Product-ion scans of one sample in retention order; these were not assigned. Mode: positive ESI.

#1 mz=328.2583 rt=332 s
strong (>30%): 326.247 273.142 245.104 227.089 171.030 159.065
medium (5-30%): 304.298 271.116 263.116 248.953 185.084 184.078 172.074 161.020

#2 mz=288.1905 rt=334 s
strong (>30%): 286.182 188.070 187.054 186.055 176.065 175.060
medium (5-30%): 200.069 174.050 159.068 147.067 146.062 133.053 119.077 91.059

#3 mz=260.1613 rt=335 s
strong (>30%): 188.067 175.062 147.068
medium (5-30%): 258.169 252.952 245.112 242.161 190.089 186.056 176.068 159.068 146.058 119.070

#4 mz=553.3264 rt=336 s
strong (>30%): 553.333 407.277 357.189 211.132
medium (5-30%): 410.299 409.293 409.172 408.283 358.193 305.127 287.114 245.035 239.159 212.139

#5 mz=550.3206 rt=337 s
strong (>30%): 407.276 357.189 305.126 271.121 211.131
medium (5-30%): 461.287 443.255 282.112 245.101 245.037 227.094 179.150 171.139 153.126

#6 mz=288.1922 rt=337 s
strong (>30%): 288.196 286.180 186.059 175.064
medium (5-30%): 202.084 189.075 188.075 176.069 174.048 159.060 147.066 146.065
weak (<5%): 203.091 187.054

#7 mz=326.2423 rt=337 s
strong (>30%): 271.124 245.107 231.092 203.092 190.035 185.083 184.077 172.073 159.071
medium (5-30%): 255.125 237.114 227.098 217.075 203.024

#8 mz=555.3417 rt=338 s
strong (>30%): 555.345 553.335 409.289 357.183 211.131
medium (5-30%): 437.223 410.298 407.270 385.223 358.195 239.159 237.147 187.052 169.046

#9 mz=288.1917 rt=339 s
strong (>30%): 286.180 186.056 175.063
medium (5-30%): 203.082 201.083 198.093 189.077 188.070 187.056 176.066 174.052 147.071 146.060 104.045

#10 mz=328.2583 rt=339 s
strong (>30%): 328.260 273.136
medium (5-30%): 326.248 255.129 245.108 237.123 231.091 227.095 203.061 188.073 186.086 184.077 172.048 159.071

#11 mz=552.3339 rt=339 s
strong (>30%): 409.293 407.278 385.232 357.186 211.132 203.025
medium (5-30%): 383.193 298.940 287.123 248.109 237.144 185.087 153.127 85.029

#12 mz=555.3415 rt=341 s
strong (>30%): 555.348 409.291 357.190
medium (5-30%): 553.342 465.270 410.288 385.227 358.187 333.160 240.181 239.162 211.135 187.057 169.042

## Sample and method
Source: Pseudomonas aeruginosa
MS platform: microTOF LC
Run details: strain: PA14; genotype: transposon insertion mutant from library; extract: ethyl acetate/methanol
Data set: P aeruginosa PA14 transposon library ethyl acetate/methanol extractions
